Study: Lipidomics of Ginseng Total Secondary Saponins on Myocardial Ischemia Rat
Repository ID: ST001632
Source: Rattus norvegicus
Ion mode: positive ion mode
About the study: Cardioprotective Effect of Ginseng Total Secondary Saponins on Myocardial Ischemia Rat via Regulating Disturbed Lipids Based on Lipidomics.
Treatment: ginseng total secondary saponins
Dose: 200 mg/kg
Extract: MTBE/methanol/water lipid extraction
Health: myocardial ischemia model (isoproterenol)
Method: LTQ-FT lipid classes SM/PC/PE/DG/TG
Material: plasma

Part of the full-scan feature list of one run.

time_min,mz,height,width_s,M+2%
1.12,696.539,3.2e3,15,-
1.12,413.267,2.8e3,18,-
1.30,690.619,2.2e3,13,-
1.30,679.513,1.3e3,5,-
1.32,539.356,2.3e3,12,-
1.67,525.340,2.8e3,16,-
1.87,459.322,1.1e3,7,-
1.91,408.311,2.3e3,22,-
2.00,525.341,3.6e3,16,-
2.07,511.325,2.0e3,12,-
2.07,684.204,1.7e3,32,-
2.09,559.325,2.2e3,21,-
2.16,539.356,3.7e3,57,-
2.43,436.343,2.9e3,27,-
2.49,511.325,1.7e3,12,-
2.67,520.334,2.6e3,7,-
2.74,420.260,1.6e3,15,-
2.78,408.311,2.4e3,23,-
2.80,518.283,4.8e3,8,-
2.87,702.496,2.4e3,5,-
2.96,608.386,4.3e3,5,-
3.04,652.411,3.1e3,4,-
3.11,696.438,2.5e3,4,-
3.13,588.410,3.6e3,12,-
3.14,583.455,4.2e3,9,-
3.14,566.428,3.1e3,9,-
3.14,453.344,2.5e3,9,-
3.16,682.622,9.7e3,12,-
3.20,683.624,3.1e3,11,-
3.47,927.663,1.0e4,6,-
3.53,559.324,1.8e3,6,-
3.54,452.155,3.1e3,4,-
3.56,509.886,2.3e3,6,-
3.58,725.573,2.2e3,15,-
3.61,928.665,1.7e3,12,-
3.65,533.326,4.8e3,7,-
3.65,905.481,2.6e3,4,-
3.65,684.202,2.0e3,13,-
3.70,599.548,7.5e3,6,-
3.72,531.310,4.8e3,11,-
3.81,525.340,1.2e3,10,-
3.84,436.342,1.7e3,10,-
3.86,533.326,5.7e3,14,-
3.86,517.331,5.4e3,12,-
3.86,515.315,3.6e3,4,-
3.86,483.343,2.7e3,11,-
3.95,464.300,2.9e3,7,-
3.98,697.980,3.5e3,12,-
4.04,698.315,3.7e3,18,-
4.17,837.655,4.3e3,6,-
4.19,400.248,2.5e3,9,-
4.21,517.331,9.7e3,8,-
4.23,533.326,6.9e3,7,-
4.23,515.315,5.8e3,6,-
4.23,453.344,3.6e3,7,-
4.23,464.301,3.3e3,6,-
4.40,810.625,5.5e3,11,-
4.43,815.581,6.7e3,7,-
4.60,400.248,4.8e3,7,-
4.74,453.344,5.1e3,18,-
4.92,467.348,7.8e3,5,-
4.93,488.298,6.2e3,4,-
5.09,588.409,2.4e3,11,-
5.09,539.355,1.4e3,6,-
5.16,446.145,4.2e3,13,-
5.16,927.661,3.0e3,9,-
5.21,724.569,3.4e3,16,-
5.21,703.500,3.2e3,20,-
5.23,517.331,1.0e4,5,-
5.30,816.584,2.2e3,14,-
5.42,512.335,7.1e3,7,-
5.51,590.237,1.0e4,6,-
5.58,555.527,7.8e3,4,-
5.58,426.312,2.8e3,9,-
5.63,406.353,4.1e3,4,-
5.64,793.599,5.0e3,29,-
5.66,431.277,1.2e4,8,-
5.66,837.654,3.9e3,12,-
5.71,724.569,5.1e3,21,-
5.71,703.501,3.4e3,13,-
5.76,697.522,1.2e3,5,-
5.79,588.409,2.9e3,24,-
5.89,927.662,2.7e3,11,-
5.91,467.348,1.3e4,6,-
5.91,450.321,8.9e3,9,-
5.99,473.265,6.4e3,5,-
5.99,437.194,5.4e3,7,-
5.99,415.211,4.9e3,5,-
6.13,724.568,2.7e3,6,-
6.22,657.203,1.4e4,14,-
6.22,493.389,2.7e3,19,-
6.23,614.182,3.2e3,8,-
6.25,684.213,1.3e4,16,-
6.28,684.164,6.2e3,6,-
6.28,674.237,2.2e3,12,-
6.28,616.159,1.7e3,10,-
6.30,678.240,4.3e3,11,-
6.35,837.655,3.2e3,6,-
6.43,816.584,3.8e3,12,-
6.43,927.661,3.0e3,10,-
6.45,703.500,3.7e3,7,-
6.50,495.404,2.1e3,4,-
6.67,703.499,4.2e3,21,-
6.68,492.309,4.0e3,8,-
6.72,809.410,3.1e3,9,-
6.80,837.653,3.8e3,14,-
6.83,588.409,3.8e3,10,-
6.87,410.327,1.1e4,6,-
6.93,490.291,5.2e3,6,-
7.03,493.389,4.5e3,7,-
7.13,786.202,9.0e3,7,-
7.16,402.238,8.6e3,9,-
7.18,793.599,9.0e3,9,-
7.22,927.662,8.4e3,14,-
7.33,483.327,1.0e4,7,-
7.47,544.297,1.3e4,6,-
8.28,522.323,1.3e4,6,-
8.49,441.189,1.1e4,8,-
8.55,438.298,1.3e4,5,-
8.75,702.498,1.1e4,4,-
8.83,524.496,1.1e4,6,-
8.86,525.396,1.3e4,11,-
8.87,524.317,1.4e4,9,-
8.87,524.096,1.2e4,8,-
9.42,538.372,7.8e3,10,-
9.51,456.368,1.3e4,6,-
9.59,448.290,1.2e4,6,-
9.59,471.270,1.1e4,6,-
9.66,703.499,1.1e4,16,-
9.88,471.270,1.0e4,12,-
9.88,421.262,9.2e3,7,-
9.88,811.627,7.9e3,7,-
9.93,698.544,6.1e3,8,-
9.94,448.291,1.2e4,14,-
9.97,441.132,1.1e4,7,-
9.99,738.426,8.1e3,5,-
10.19,927.660,1.4e4,4,-
10.31,588.410,9.2e3,9,-
10.33,703.501,1.2e4,19,-
10.51,816.583,1.1e4,7,-
10.56,404.236,8.5e3,19,-
10.64,593.441,1.0e4,7,-
10.69,510.452,8.0e3,8,-
10.81,448.348,1.3e4,7,-
10.89,698.544,6.8e3,7,-
11.15,816.495,9.4e3,33,-
11.29,793.599,1.3e4,6,-
11.30,464.374,9.0e3,9,-
11.37,473.318,1.1e4,5,-
11.41,448.291,1.1e4,15,-
11.41,421.262,7.5e3,5,-
11.46,478.389,1.0e4,7,-
11.46,815.581,9.1e3,19,-
11.52,832.578,1.2e4,6,-
11.55,449.337,7.1e3,5,-
11.57,454.293,1.2e4,12,-
11.57,471.270,8.0e3,7,-
11.63,799.567,1.2e4,7,-
11.69,798.564,1.4e4,7,-
11.83,811.628,1.2e4,5,-
14.39,919.719,1.0e4,6,-
16.14,566.428,1.1e4,5,-
16.70,413.267,1.1e4,7,-
16.79,920.769,1.1e4,8,-
16.88,787.604,1.3e4,7,-
17.06,404.235,8.2e3,9,-
17.09,413.266,1.4e4,21,-
17.32,957.867,1.2e4,8,-
17.40,815.492,1.2e4,11,-
17.61,811.628,1.2e4,24,-
17.63,873.773,1.1e4,7,-
17.78,442.389,1.2e4,8,-
17.80,783.572,1.3e4,12,-
17.84,984.895,9.7e3,6,-
17.92,811.630,1.0e4,8,-
17.93,413.266,1.3e4,29,-
17.95,920.771,7.4e3,10,-
18.04,834.600,1.1e4,14,-
18.06,441.188,1.3e4,17,-
18.10,680.479,1.3e4,30,-
18.16,875.789,9.0e3,13,-
18.46,680.479,9.7e3,21,-
18.50,875.789,1.1e4,6,-
18.66,1000.927,1.1e4,12,-
18.67,922.707,9.5e3,8,-
18.75,760.585,9.4e3,10,-
18.79,492.405,1.1e4,5,-
18.79,811.628,1.1e4,46,-
18.84,566.428,9.8e3,6,-
19.03,783.571,1.2e4,11,-
19.07,680.480,7.4e3,21,-
19.09,426.218,6.6e3,16,-
19.23,441.189,1.1e4,31,-
19.30,429.240,1.0e4,18,-
19.30,698.546,7.4e3,4,-
19.33,404.236,1.0e4,7,-
19.35,872.769,1.1e4,8,-
19.35,426.218,8.4e3,8,-
19.38,760.586,7.9e3,7,-
19.41,459.322,1.1e4,6,-
19.55,798.587,1.0e4,6,-
19.55,441.189,1.0e4,11,-
19.59,806.568,1.4e4,3,-
19.99,872.771,1.1e4,8,-
20.06,920.770,1.0e4,10,-
20.07,454.293,9.0e3,10,-
20.09,429.240,7.1e3,5,-
20.10,760.586,8.1e3,6,-
20.12,698.544,9.8e3,16,-
20.18,783.573,1.2e4,22,-
20.18,798.587,8.2e3,10,-
20.20,459.322,8.4e3,6,-
20.23,813.684,1.0e4,12,-
20.29,804.546,1.3e4,19,-
20.38,429.240,1.1e4,12,-
20.41,834.600,1.3e4,15,-
20.43,602.395,1.0e4,13,-
20.44,698.545,1.2e4,10,-
20.49,827.439,1.1e4,7,-
20.49,922.785,5.9e3,7,-
20.50,811.628,1.3e4,49,-
20.53,429.240,8.1e3,9,-
20.55,441.189,1.3e4,47,-
20.55,813.683,8.2e3,11,-
20.60,454.293,8.7e3,6,-
20.66,602.395,9.7e3,6,-
20.72,426.218,7.2e3,11,-
20.72,429.240,6.1e3,7,-
20.74,1019.978,1.3e4,10,-
20.75,827.439,5.2e3,6,-
20.89,680.479,6.8e3,16,-
20.95,798.586,8.1e3,8,-
20.98,459.322,1.1e4,10,-
21.09,804.546,1.3e4,45,-
21.15,454.293,7.3e3,12,-
21.17,813.684,5.4e3,5,-
21.23,429.240,7.5e3,17,-
21.25,426.218,8.2e3,11,-
21.28,827.441,8.7e3,11,-
21.35,922.709,7.3e3,4,-
21.37,874.788,8.2e3,9,-
21.43,810.536,9.4e3,8,-
21.45,816.495,9.7e3,14,-
21.55,471.270,1.4e4,15,-
21.57,760.585,8.6e3,6,-
21.60,404.236,8.4e3,6,-
21.75,811.629,1.1e4,38,-
21.92,874.787,9.1e3,22,-
21.94,783.572,1.2e4,25,-
21.96,471.270,1.2e4,15,-
22.02,698.545,8.9e3,19,-
22.06,760.585,1.1e4,16,-
22.06,834.601,1.0e4,11,-
22.13,441.189,1.1e4,50,-
22.14,415.169,9.3e3,10,-
22.14,798.586,8.6e3,5,-
22.19,827.439,9.6e3,33,-
22.26,454.293,1.1e4,16,-
22.33,426.218,9.8e3,12,-
22.36,471.270,1.1e4,8,-
22.39,696.517,5.5e3,8,-
22.40,680.482,7.5e3,11,-
22.64,827.441,9.2e3,9,-
22.64,588.410,8.5e3,12,-
22.67,806.569,1.1e4,9,-
22.70,471.270,1.1e4,16,-
22.70,638.570,7.2e3,9,-
22.76,602.395,8.2e3,7,-
22.87,429.240,1.1e4,11,-
22.90,783.572,1.3e4,41,-
22.94,787.604,9.2e3,22,-
23.05,816.491,7.3e3,6,-
23.16,588.410,9.8e3,21,-
23.18,566.429,9.2e3,5,-
23.24,806.569,1.3e4,7,-
23.25,429.240,9.8e3,11,-
23.31,454.293,8.1e3,12,-
23.38,783.572,8.0e3,9,-
23.42,602.396,1.1e4,6,-
23.45,441.188,1.2e4,10,-
23.50,827.439,7.8e3,8,-
23.54,874.786,8.3e3,7,-
23.56,588.409,7.1e3,6,-
23.61,471.270,1.0e4,17,-
23.62,804.545,1.2e4,4,-
23.65,811.629,1.3e4,8,-
23.85,806.569,1.0e4,6,-
